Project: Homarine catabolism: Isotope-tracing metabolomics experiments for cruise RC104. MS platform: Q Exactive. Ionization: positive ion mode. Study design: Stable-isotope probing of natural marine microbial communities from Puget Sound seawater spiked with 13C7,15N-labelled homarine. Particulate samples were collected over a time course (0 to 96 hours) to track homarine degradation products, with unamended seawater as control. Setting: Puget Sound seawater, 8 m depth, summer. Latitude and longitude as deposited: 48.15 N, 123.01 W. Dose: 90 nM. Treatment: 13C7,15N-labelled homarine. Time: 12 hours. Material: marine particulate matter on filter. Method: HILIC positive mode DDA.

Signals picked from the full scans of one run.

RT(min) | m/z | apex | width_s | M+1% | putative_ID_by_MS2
1.27 | 568.2964 | 6.8e5 | 22 | 27 |
1.30 | 415.2114 | 8.5e4 | 32 | 27 |
1.32 | 460.2690 | 1.3e5 | 25 | 30 |
1.37 | 432.2381 | 1.7e5 | 30 | 26 |
1.42 | 392.1914 | 2.5e5 | 31 | 18 | C17H30NO9+
1.45 | 301.2161 | 1.6e5 | 21 | 24 |
1.45 | 364.2845 | 1.0e5 | 19 | 27 |
1.47 | 269.2110 | 1.4e5 | 21 | 15 | C16H29O3+
1.47 | 314.2688 | 1.1e5 | 21 | 20 | C18H36NO3+
1.47 | 364.1964 | 7.8e4 | 28 | 17 |
1.47 | 406.2951 | 7.3e4 | 21 | 22 |
1.47 | 384.2955 | 7.2e4 | 28 | 22 |
1.50 | 514.2860 | 2.2e5 | 33 | - | C22H44NO12+
1.50 | 378.2638 | 1.3e5 | 25 | 24 |
1.50 | 336.2531 | 1.2e5 | 19 | 23 | C20H34NO3+
1.50 | 291.1955 | 7.4e4 | 25 | 19 |
1.52 | 320.1703 | 1.2e6 | 29 | 14 | C14H26NO7+
1.52 | 380.2794 | 3.6e5 | 24 | 24 | C22H38NO4+
1.52 | 352.2481 | 2.3e5 | 22 | 22 | C20H34NO4+
1.52 | 273.1848 | 1.8e5 | 19 | 18 | C18H25O2+
1.52 | 289.1797 | 9.2e4 | 26 | 18 |
1.52 | 309.2271 | 7.9e4 | 25 | 15 |
1.52 | 408.2228 | 7.3e4 | 31 | - |
1.55 | 275.2005 | 1.7e5 | 18 | 17 |
1.55 | 317.2111 | 1.3e5 | 26 | 22 |
1.55 | 263.1642 | 1.1e5 | 21 | 17 | C16H23O3+
1.55 | 315.1955 | 1.0e5 | 22 | 21 |
1.55 | 325.2372 | 7.2e4 | 29 | 19 |
1.55 | 333.2060 | 7.0e4 | 26 | 21 |
1.57 | 299.2005 | 1.3e5 | 25 | - |
1.60 | 247.1692 | 8.2e4 | 18 | 19 |
1.60 | 394.2587 | 7.1e4 | 25 | 25 |
1.62 | 249.1333 | 5.0e5 | 19 | 11 | C11H21O6+
1.62 | 217.1071 | 4.1e5 | 22 | 11 | C10H17O5+
1.62 | 354.2637 | 1.1e5 | 23 | 21 |
1.62 | 287.1488 | 8.2e4 | 22 | - |
1.62 | 322.1859 | 8.0e4 | 25 | 18 |
1.62 | 294.1911 | 7.9e4 | 21 | - |
1.64 | 266.1598 | 9.9e5 | 21 | 10 | C11H24NO6+
1.64 | 468.2440 | 5.5e5 | 19 | 20 | C20H38NO11+
1.64 | 99.0445 | 4.6e5 | 26 | 5 | C5H7O2+
1.64 | 496.2753 | 2.6e5 | 18 | 23 |
1.64 | 350.2172 | 1.3e5 | 22 | 16 |
1.64 | 323.1700 | 1.3e5 | 19 | 17 |
1.64 | 173.0809 | 1.2e5 | 22 | - |
1.64 | 396.2744 | 1.2e5 | 25 | 23 |
1.64 | 410.2020 | 7.6e4 | 16 | 19 |
1.64 | 368.2431 | 7.3e4 | 29 | 30 |
1.67 | 234.1336 | 1.6e5 | 26 | 11 |
1.67 | 326.2325 | 1.0e5 | 22 | 17 |
1.72 | 270.1911 | 1.1e5 | 18 | - | C11H24O6 [M+NH4]+
1.74 | 311.2216 | 7.0e4 | 19 | 19 |
1.76 | 209.1384 | 9.8e4 | 16 | - |
1.79 | 156.1384 | 9.7e4 | 28 | - |
1.79 | 366.2123 | 7.8e4 | 15 | - |
1.79 | 370.2587 | 7.3e4 | 33 | 23 |
1.81 | 338.1808 | 1.9e6 | 13 | 14 |
1.81 | 198.1853 | 1.7e5 | 34 | 13 | C12H24NO+
1.86 | 284.1704 | 3.4e5 | 15 | 13 | C11H26NO7+
1.86 | 267.1438 | 1.8e5 | 13 | 12 |
1.89 | 172.1332 | 1.2e5 | 34 | - |
1.89 | 344.2278 | 9.4e4 | 19 | 16 | C14H30O8 [M+NH4]+
1.91 | 187.1442 | 1.2e5 | 24 | 11 | C9H19N2O2+
1.94 | 300.2016 | 1.4e5 | 18 | 15 | C12H26O7 [M+NH4]+
2.01 | 244.1907 | 1.2e5 | 13 | 15 | C13H26NO3+
2.01 | 226.1801 | 9.7e4 | 15 | 14 | C13H24NO2+
2.04 | 239.1488 | 2.0e5 | 19 | 11 |
2.04 | 256.1754 | 1.4e5 | 19 | 12 |
2.06 | 100.0761 | 4.1e5 | 30 | 5 |
2.09 | 117.1025 | 8.7e4 | 23 | - |
2.14 | 114.0916 | 9.1e5 | 22 | 6 | C6H12NO+
2.16 | 195.1227 | 9.1e6 | 18 | 9 |
2.16 | 212.1492 | 2.2e6 | 16 | 8 |
2.16 | 240.1805 | 3.4e5 | 18 | 10 |
2.16 | 133.0860 | 2.7e5 | 16 | 6 |
2.16 | 177.1122 | 1.5e5 | 16 | 9 |
2.16 | 89.0603 | 1.2e5 | 21 | - |
2.19 | 130.0864 | 1.5e5 | 23 | - |
2.21 | 302.1961 | 1.3e5 | 15 | 18 |
2.21 | 138.0914 | 1.3e5 | 26 | 10 |
2.26 | 231.1703 | 7.6e4 | 18 | 16 |
2.31 | 352.1965 | 2.0e5 | 9 | 12 |
2.33 | 356.1913 | 1.5e5 | 9 | 17 |
2.38 | 202.1802 | 1.2e6 | 14 | 12 | 4-Hydroxy-1-(2-hydroxyethyl)-2,2,6,6-tetramethylpiperidine, C11H23NO2 [M+H]+
2.38 | 292.1753 | 2.5e5 | 6 | 13 |
2.38 | 97.0765 | 2.2e5 | 26 | 6 |
2.38 | 227.1754 | 1.8e5 | 14 | 13 | C12H23N2O2+
2.40 | 151.0965 | 6.7e5 | 8 | 5 |
2.40 | 168.1231 | 5.7e5 | 8 | 6 |
2.40 | 239.1389 | 4.3e5 | 7 | 10 | C12H19N2O3+
2.40 | 284.1967 | 2.7e5 | 8 | 13 |
2.40 | 312.1651 | 1.5e5 | 5 | - |
2.40 | 229.1070 | 1.0e5 | 6 | - |
2.42 | 280.1753 | 3.7e6 | 5 | 13 |
2.42 | 217.1070 | 3.2e6 | 5 | 10 |
2.42 | 252.1441 | 2.1e6 | 5 | 10 | C10H22NO6+
2.42 | 173.0809 | 1.2e6 | 5 | 10 |
2.42 | 235.1176 | 1.1e6 | 5 | 10 |
2.42 | 257.0994 | 3.7e5 | 5 | - |
2.42 | 155.0703 | 2.3e5 | 5 | - |
2.42 | 111.0444 | 1.6e5 | 5 | - |
2.42 | 110.0604 | 1.5e5 | 22 | 6 |
2.42 | 298.1495 | 9.6e4 | 5 | - |
2.44 | 284.1703 | 8.6e5 | 7 | 11 | C11H26NO7+
2.44 | 267.1438 | 3.1e5 | 7 | 17 | C11H23O7+
2.44 | 132.1020 | 2.2e5 | 15 | 8 | C6H14NO2+
2.44 | 249.1332 | 1.1e5 | 8 | - | C11H21O6+
2.49 | 174.1125 | 7.2e4 | 24 | - | C8H16NO3+
2.54 | 257.1131 | 2.0e5 | 25 | 11 | C11H17N2O5+
2.71 | 128.9536 | 2.5e5 | 183 | - |
2.71 | 260.1128 | 2.1e5 | 32 | 15 | C11H18NO6+
2.73 | 96.0449 | 4.0e5 | 29 | 5 |
2.96 | 123.0554 | 3.3e5 | 31 | - |
3.72 | 150.1125 | 3.0e5 | 37 | 5 |
3.80 | 252.1090 | 1.6e5 | 37 | - | Deoxyadenosine, C10H13N5O3 [M+H]+
3.92 | 116.0709 | 1.1e5 | 27 | 6 |
4.12 | 121.0398 | 2.0e5 | 27 | 6 |
4.17 | 139.0502 | 1.8e5 | 27 | - | C6H7N2O2+
4.51 | 124.0394 | 6.3e5 | 31 | 6 |
4.66 | 214.0645 | 3.4e5 | 21 | - |
4.66 | 209.1034 | 1.3e5 | 28 | 10 | C9H13N4O2+
4.69 | 254.1610 | 1.1e5 | 31 | - |
4.76 | 214.0645 | 3.6e5 | 19 | 10 |
4.88 | 132.1020 | 7.1e4 | 31 | 8 | C6H14NO2+
4.93 | 268.1039 | 9.7e5 | 35 | 12 |
4.95 | 141.1134 | 4.6e5 | 29 | 6 | Methenamine, C6H12N4 [M+H]+
5.00 | 154.0532 | 1.3e5 | 24 | - |
5.17 | 139.0592 | 9.8e4 | 24 | - |
5.17 | 139.0655 | 7.6e4 | 26 | - |
5.19 | 136.0618 | 4.6e6 | 30 | 8 | C5H6N5+
5.19 | 137.0588 | 3.5e5 | 29 | - |
5.29 | 182.0812 | 3.6e5 | 29 | 8 | C9H12NO3+
5.41 | 100.0761 | 1.0e5 | 32 | - |
5.71 | 100.0761 | 1.0e5 | 10 | - |
5.78 | 95.0609 | 9.9e4 | 45 | - |
5.80 | 107.9672 | 1.8e5 | 90 | - |
5.87 | 85.0766 | 2.7e5 | 49 | - |
5.87 | 199.1111 | 1.3e5 | 13 | - |
5.93 | 154.0532 | 3.9e5 | 24 | 5 |
6.06 | 85.0766 | 2.4e5 | 19 | - |
6.09 | 163.1329 | 1.5e5 | 116 | - |
6.13 | 174.0219 | 2.7e5 | 24 | - | C6H8NO3S+
6.13 | 64.0165 | 1.4e5 | 35 | - |
6.15 | 94.0656 | 4.4e5 | 25 | 7 |
6.15 | 143.0718 | 4.0e5 | 24 | - |
6.15 | 100.0794 | 1.3e5 | 20 | - |
6.15 | 125.0743 | 1.3e5 | 23 | - |
6.15 | 119.0606 | 1.1e5 | 23 | - |
6.15 | 142.0684 | 8.5e4 | 19 | - |
6.15 | 168.0574 | 7.3e4 | 16 | - |
6.16 | 146.0753 | 6.5e7 | 27 | 0 |
6.16 | 138.0549 | 5.0e7 | 27 | 8 |
6.16 | 145.0722 | 1.7e7 | 27 | - |
6.16 | 145.0782 | 9.8e6 | 27 | - |
6.16 | 144.0688 | 4.1e6 | 27 | - |
6.16 | 144.0751 | 2.6e6 | 27 | - |
6.16 | 143.0655 | 1.4e6 | 24 | - |
6.16 | 204.1286 | 4.8e5 | 24 | - |
6.16 | 142.0621 | 4.3e5 | 28 | - |
6.16 | 196.1081 | 3.3e5 | 23 | 15 |
6.16 | 139.0521 | 2.1e5 | 23 | - |
6.16 | 102.0586 | 8.0e4 | 16 | - |
6.16 | 81.0454 | 7.3e4 | 499 | - |
6.16 | 147.0797 | 7.2e4 | 12 | - |
6.16 | 100.0857 | 7.1e4 | 23 | - |
6.18 | 101.0827 | 4.6e5 | 28 | - |
6.18 | 203.1252 | 1.1e5 | 23 | - |
6.18 | 147.0761 | 8.1e4 | 20 | - |
6.23 | 84.0643 | 3.1e5 | 122 | - |
6.23 | 148.0796 | 2.8e5 | 27 | - |
6.23 | 141.0587 | 1.1e5 | 21 | - |
6.24 | 146.0865 | 1.4e5 | 15 | - |
6.24 | 95.0609 | 1.1e5 | 181 | - | C5H7N2+
6.24 | 138.0653 | 1.1e5 | 14 | - |
6.24 | 145.6204 | 7.1e4 | 23 | - |
6.27 | 136.1122 | 5.3e5 | 160 | - | C9H14N+
6.27 | 213.0984 | 1.1e5 | 31 | - |
6.36 | 64.0165 | 1.2e5 | 22 | - |
6.38 | 61.0404 | 1.0e5 | 22 | - |
6.51 | 90.0919 | 2.4e5 | 22 | 5 |
6.74 | 120.0810 | 4.2e5 | 26 | - |
6.77 | 166.0863 | 6.8e5 | 26 | 10 | C9H11NO2 [M+H]+
6.79 | 118.1229 | 1.3e5 | 20 | 7 |
6.89 | 188.0918 | 1.1e5 | 22 | 10 |
6.91 | 155.0815 | 1.0e5 | 21 | 7 |
6.98 | 137.0458 | 1.3e6 | 24 | 6 |
6.98 | 182.1038 | 1.9e5 | 21 | 10 |
7.10 | 99.0557 | 1.0e5 | 17 | - |
7.25 | 144.1019 | 1.8e6 | 21 | 7 |
7.25 | 212.1394 | 4.0e5 | 21 | 11 |
7.25 | 168.1496 | 1.1e5 | 24 | 10 |
7.31 | 132.1020 | 1.2e6 | 28 | 6 | C6H14NO2+
7.36 | 127.0728 | 2.2e6 | 21 | 3 |
7.38 | 184.0639 | 1.5e5 | 18 | - |
7.38 | 213.0985 | 1.1e5 | 97 | - |
7.38 | 283.1288 | 9.3e4 | 22 | 11 |
7.41 | 76.0763 | 1.1e7 | 18 | 0 |
7.41 | 285.1443 | 7.2e6 | 24 | 14 | C13H21N2O5+
7.41 | 118.0654 | 4.0e5 | 13 | - |
7.41 | 151.1441 | 1.8e5 | 13 | 6 |
7.43 | 77.0797 | 3.6e5 | 19 | 2 |
7.50 | 112.0509 | 6.8e5 | 37 | 4 |
7.52 | 157.0972 | 1.0e6 | 20 | 7 |
7.60 | 152.0706 | 3.4e5 | 17 | 8 |
7.62 | 106.0866 | 3.0e5 | 23 | 5 |
7.65 | 118.0655 | 3.5e5 | 8 | - |
7.67 | 119.0835 | 1.7e5 | 9 | - |
7.69 | 144.9822 | 4.3e5 | 173 | - |
7.76 | 144.9275 | 1.1e5 | 124 | - |
7.78 | 163.1329 | 1.3e5 | 114 | - |
7.84 | 118.0993 | 1.1e5 | 6 | - |
7.84 | 118.1536 | 1.1e5 | 16 | - |
7.88 | 62.0608 | 2.4e5 | 121 | - |
7.88 | 118.0624 | 1.6e5 | 11 | - |
7.88 | 124.1003 | 1.1e5 | 17 | - |
7.88 | 118.2055 | 9.6e4 | 11 | - |
7.88 | 118.0727 | 7.8e4 | 15 | - |
7.89 | 118.4184 | 1.8e5 | 7 | - |
7.89 | 235.1652 | 9.3e4 | 12 | - |
7.89 | 60.0645 | 8.7e4 | 28 | - |
7.89 | 140.0682 | 7.2e4 | 17 | - |
7.91 | 118.0864 | 1.7e8 | 18 | 6 |
7.91 | 176.1394 | 6.3e5 | 16 | - |
7.91 | 64.0165 | 1.5e5 | 44 | - |
7.93 | 119.0835 | 6.3e5 | 18 | 9 |
7.93 | 141.0659 | 6.2e5 | 15 | 9 |
7.93 | 204.1231 | 4.1e5 | 19 | 13 | C9H18NO4+
7.93 | 123.1000 | 8.2e4 | 14 | - |
7.95 | 117.7556 | 2.0e5 | 11 | - |
7.95 | 118.1103 | 1.7e5 | 18 | - |
7.95 | 118.0630 | 1.5e5 | 18 | - |
7.98 | 234.0770 | 1.8e5 | 396 | 12 |
7.98 | 183.0765 | 1.2e5 | 19 | - | C8H11N2O3+
7.98 | 62.9825 | 1.2e5 | 104 | - |
8.00 | 242.1499 | 2.0e5 | 20 | - | C11H20N3O3+
8.04 | 87.0923 | 6.8e5 | 256 | - |
8.04 | 152.0567 | 1.2e5 | 14 | - |
8.06 | 86.0970 | 9.4e4 | 21 | - |
8.08 | 89.1079 | 1.2e5 | 164 | - |
8.10 | 198.0762 | 2.3e6 | 17 | 9 | C9H12NO4+
8.10 | 118.0659 | 3.3e5 | 8 | - |
8.10 | 170.9699 | 1.9e5 | 19 | - |
8.17 | 137.0459 | 2.1e5 | 18 | - |
8.22 | 150.0584 | 2.7e5 | 19 | 7 | Methionine, C5H11NO2S [M+H]+
8.26 | 160.0969 | 2.1e5 | 22 | - |
8.26 | 218.1387 | 2.0e5 | 21 | 12 | C10H20NO4+
8.38 | 94.0656 | 9.5e4 | 25 | 9 |
8.42 | 138.0549 | 1.7e7 | 18 | 8 |
8.45 | 194.0847 | 1.9e5 | 207 | - |
8.47 | 347.1448 | 1.4e6 | 21 | 15 | C14H23N2O8+
8.51 | 176.1282 | 7.0e4 | 18 | - |
8.54 | 128.9536 | 4.5e5 | 124 | - |
8.54 | 301.1393 | 4.3e5 | 22 | 12 | C13H21N2O6+
8.54 | 205.0972 | 7.3e4 | 22 | 14 | C11H13N2O2+
8.63 | 158.1540 | 3.4e5 | 32 | 10 |
8.63 | 111.0920 | 3.1e5 | 123 | - | C6H11N2+
8.65 | 112.0509 | 3.0e5 | 17 | - |
8.65 | 244.0928 | 1.7e5 | 19 | 14 |
8.68 | 97.0765 | 8.3e5 | 19 | 5 |
8.68 | 144.0786 | 1.2e5 | 16 | 8 |
8.70 | 143.0815 | 1.6e7 | 19 | 7 |
8.72 | 175.1078 | 1.5e5 | 25 | - | C7H15N2O3+
8.76 | 178.1074 | 5.7e6 | 19 | 8 | C7H16NO4+
8.76 | 163.0980 | 1.3e5 | 19 | - |
8.76 | 221.0842 | 9.5e4 | 18 | 12 |
8.76 | 176.1049 | 8.5e4 | 19 | 18 |
8.78 | 181.1215 | 2.9e5 | 18 | 3 |
8.78 | 180.1245 | 2.2e5 | 21 | - |
8.80 | 162.1125 | 2.1e6 | 19 | 7 | C7H16NO3+
8.80 | 190.1074 | 2.0e5 | 201 | - | C8H16NO4+
8.80 | 128.0708 | 1.3e5 | 21 | - |
8.80 | 100.0761 | 1.3e5 | 313 | - |
8.83 | 102.0918 | 7.9e4 | 26 | - |
8.85 | 152.0567 | 7.1e6 | 18 | 6 | C5H6N5O+
8.85 | 148.0968 | 1.8e6 | 22 | 6 | C6H14NO3+
8.85 | 197.1147 | 5.1e5 | 18 | 8 |
8.85 | 174.0387 | 4.6e5 | 15 | 6 |
8.85 | 153.0537 | 1.6e5 | 10 | - |
8.85 | 190.0126 | 1.2e5 | 14 | - |
8.91 | 104.0710 | 1.4e6 | 207 | 5 | C4H10NO2+
8.91 | 146.1176 | 4.2e5 | 18 | 8 |
8.91 | 168.0690 | 4.0e5 | 15 | 6 | C5H14NO3S+
8.93 | 236.1493 | 1.9e6 | 17 | 11 |
8.95 | 213.0985 | 1.3e5 | 138 | - |
8.97 | 121.0320 | 7.7e6 | 16 | 4 | C4H9O2S+
9.00 | 126.8955 | 1.0e5 | 58 | - |
9.02 | 180.1019 | 8.0e5 | 17 | 11 |
9.02 | 189.1235 | 2.8e5 | 18 | 9 | C8H17N2O3+
9.02 | 165.0581 | 2.0e5 | 15 | 6 |
9.02 | 124.8975 | 1.1e5 | 57 | - |
9.08 | 160.0969 | 7.5e5 | 18 | 7 |
9.10 | 166.0863 | 1.4e5 | 17 | 10 |
9.17 | 130.0864 | 8.2e4 | 36 | 7 | C6H12NO2+
9.19 | 228.1343 | 7.6e4 | 20 | 13 |
9.26 | 171.0492 | 1.7e5 | 21 | - |
9.28 | 139.0503 | 1.1e5 | 67 | - |
9.33 | 173.0472 | 1.7e5 | 51 | - |
9.38 | 155.0815 | 7.2e6 | 17 | 7 | C7H11N2O2+
9.38 | 146.0812 | 2.1e5 | 18 | 6 |
9.42 | 171.0492 | 1.6e5 | 30 | 6 |
9.47 | 146.1176 | 3.2e5 | 17 | 7 | C7H16NO2+
9.52 | 158.1176 | 1.1e5 | 22 | 9 |
9.56 | 116.0709 | 9.1e6 | 16 | 0 |
9.56 | 117.0742 | 5.3e5 | 16 | 3 |
9.56 | 122.0847 | 1.5e5 | 15 | - |
9.56 | 161.0921 | 1.2e5 | 24 | 8 |
9.58 | 70.0659 | 7.0e5 | 24 | - |
9.65 | 124.0413 | 8.2e4 | 41 | - |
9.70 | 118.0865 | 6.2e5 | 6 | - |
9.70 | 138.0550 | 2.1e5 | 6 | - |
9.70 | 198.0891 | 2.1e5 | 16 | 6 |
9.70 | 146.0755 | 1.6e5 | 6 | - |
9.72 | 106.0866 | 5.3e5 | 20 | 4 | C4H11NO2 [M+H]+
9.75 | 144.1019 | 1.7e6 | 18 | 8 | C7H14NO2+
9.75 | 152.0706 | 1.6e5 | 18 | 8 |
9.77 | 141.0509 | 1.3e5 | 70 | 15 |
9.82 | 182.0942 | 7.6e4 | 15 | - |
9.86 | 178.1074 | 1.5e5 | 20 | 8 | C7H16NO4+
9.88 | 134.0812 | 1.2e6 | 28 | 5 |
9.88 | 142.0863 | 1.5e5 | 17 | 9 |
9.95 | 133.1053 | 2.7e6 | 15 | 3 |
9.95 | 143.0815 | 6.6e5 | 18 | 5 |
9.95 | 166.0863 | 6.2e5 | 14 | 8 |
9.95 | 246.0972 | 2.8e5 | 27 | - |
9.95 | 170.0482 | 8.7e4 | 26 | - |
9.95 | 277.0894 | 7.3e4 | 13 | - |
9.97 | 132.1020 | 3.9e7 | 17 | 0 | C6H14NO2+
10.01 | 218.1136 | 2.6e5 | 36 | 11 | Alanyl-l-glutamine, C8H15N3O4 [M+H]+
10.01 | 98.9846 | 7.4e4 | 39 | - |
10.03 | 160.0969 | 5.9e5 | 16 | 8 | C7H14NO3+
10.03 | 124.0414 | 7.0e4 | 30 | - |
10.06 | 182.0812 | 2.5e5 | 10 | - |
10.06 | 148.0426 | 1.8e5 | 15 | - |
10.08 | 124.0419 | 7.4e4 | 5 | - |
10.09 | 155.0104 | 1.2e5 | 41 | - |
10.12 | 145.0608 | 5.7e5 | 31 | 5 |
10.16 | 134.6431 | 1.9e5 | 16 | - |
10.16 | 135.4533 | 1.8e5 | 9 | - |
10.19 | 137.0514 | 5.9e5 | 13 | - |
10.19 | 135.0184 | 1.5e5 | 13 | - |
10.19 | 135.0757 | 1.0e5 | 6 | - |
10.19 | 135.1297 | 7.2e4 | 5 | - |
10.20 | 114.0553 | 7.3e4 | 17 | - |
10.20 | 120.0242 | 7.2e4 | 12 | - |
10.22 | 179.0737 | 7.0e4 | 14 | - |
10.25 | 135.0474 | 1.5e8 | 17 | 6 |
10.25 | 162.1125 | 2.9e6 | 21 | 7 | C7H16NO3+
10.25 | 160.1333 | 3.8e5 | 15 | - | C8H18NO2+
10.25 | 63.0271 | 3.6e5 | 15 | - |
10.27 | 136.0469 | 1.2e6 | 17 | - |
10.27 | 96.0813 | 1.1e5 | 161 | - |
10.27 | 193.0894 | 8.2e4 | 10 | - |
10.29 | 146.1175 | 6.3e6 | 18 | 7 | C7H16NO2+
10.29 | 113.1076 | 1.0e6 | 218 | - | C6H13N2+
10.29 | 60.0645 | 1.4e5 | 82 | - |
10.29 | 135.0189 | 1.1e5 | 11 | - |
10.29 | 135.1299 | 8.8e4 | 10 | - |
10.29 | 134.9646 | 8.8e4 | 11 | - |
10.31 | 118.0865 | 2.5e5 | 5 | - |
10.31 | 138.0550 | 1.2e5 | 5 | - |
10.35 | 100.0398 | 2.4e5 | 16 | - |
10.37 | 129.0660 | 1.9e7 | 16 | 6 |
10.39 | 130.0631 | 1.6e5 | 14 | - |
10.41 | 236.1493 | 6.4e6 | 17 | 10 | C10H22NO5+
10.45 | 144.0656 | 3.0e5 | 23 | 8 |
10.47 | 710.0703 | 1.0e5 | 46 | - |
10.47 | 391.0534 | 8.0e4 | 37 | - |
10.50 | 713.0670 | 2.8e6 | 46 | - |
10.50 | 187.1078 | 9.7e5 | 18 | 8 |
10.50 | 161.0922 | 8.7e5 | 23 | 6 |
10.50 | 721.0553 | 1.7e5 | 47 | - |
10.50 | 98.0605 | 1.0e5 | 26 | - |
10.50 | 448.0508 | 9.1e4 | 33 | - |
10.50 | 874.0739 | 8.6e4 | 34 | 79 |
10.52 | 715.0639 | 2.3e6 | 46 | 8 |
10.52 | 707.0761 | 2.8e5 | 43 | 7 |
10.52 | 555.0560 | 1.4e5 | 30 | - |
10.52 | 550.0634 | 9.6e4 | 32 | - |
10.52 | 873.0754 | 7.6e4 | 33 | - |
10.56 | 122.0966 | 6.3e5 | 287 | - |
10.56 | 719.0582 | 5.0e5 | 47 | 6 |
10.56 | 177.0436 | 2.8e5 | 41 | - |
10.56 | 714.0644 | 2.5e5 | 43 | - |
10.56 | 163.1329 | 1.9e5 | 747 | - |
10.56 | 181.0377 | 8.9e4 | 44 | - |
10.58 | 711.0699 | 2.3e6 | 44 | 11 |
10.58 | 340.0473 | 3.5e5 | 38 | - |
10.58 | 553.0590 | 2.2e5 | 33 | - |
10.58 | 393.0504 | 7.9e4 | 28 | - |
10.60 | 709.0730 | 1.2e6 | 44 | - |
10.60 | 552.0604 | 2.3e5 | 38 | - |
10.60 | 554.0575 | 1.9e5 | 34 | - |
10.60 | 551.0619 | 1.5e5 | 34 | - |
10.60 | 342.0443 | 1.4e5 | 38 | - |
10.60 | 872.0768 | 7.8e4 | 33 | - |
10.62 | 179.0406 | 2.6e5 | 44 | - |
10.62 | 203.0970 | 1.3e5 | 16 | - |
10.62 | 444.0568 | 1.2e5 | 33 | - |
10.62 | 213.0985 | 9.2e4 | 44 | - |
10.62 | 718.0579 | 7.4e4 | 42 | - |
